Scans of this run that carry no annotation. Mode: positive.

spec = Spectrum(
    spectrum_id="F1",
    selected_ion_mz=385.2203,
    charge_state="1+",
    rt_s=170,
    m_z=[70.0654, 81.8812, 86.0966, 95.0856, 100.9200, 116.0708, 179.0697, 223.0801, 385.2198],
    y=[1175, 664, 1015, 616, 496, 914, 641, 555, 10000]
)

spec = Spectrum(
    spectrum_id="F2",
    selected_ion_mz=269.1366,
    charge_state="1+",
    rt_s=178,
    m_z=[57.9875, 78.9423, 91.8893, 109.0725, 123.0807, 135.1172, 144.8582, 145.0370, 269.1360],
    y=[377, 443, 451, 431, 748, 476, 434, 435, 10000]
)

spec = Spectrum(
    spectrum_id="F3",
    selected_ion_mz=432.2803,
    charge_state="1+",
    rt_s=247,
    m_z=[62.0094, 68.0568, 76.9583, 91.8881, 91.8905, 95.0856, 107.0858, 119.0858, 121.1011, 123.1170, 329.7963, 337.0514, 355.1255, 432.2807],
    y=[654, 869, 818, 820, 1134, 1022, 890, 1116, 1036, 875, 860, 812, 915, 10000]
)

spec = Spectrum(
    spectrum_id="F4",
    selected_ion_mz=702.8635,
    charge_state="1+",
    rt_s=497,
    m_z=[90.9767, 158.9641, 226.9516, 362.9271],
    y=[4290, 5093, 10000, 881]
)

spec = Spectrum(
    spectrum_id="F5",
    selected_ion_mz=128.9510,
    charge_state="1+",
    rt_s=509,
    m_z=[77.9990, 86.0065, 87.0041, 88.9526, 96.0094, 111.9685, 113.9639],
    y=[921, 785, 10000, 585, 975, 493, 7104]
)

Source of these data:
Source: Mus musculus
Instrument: Q Exactive
Material: feces
Dataset: Mono-Colonized GF Reporter Mice
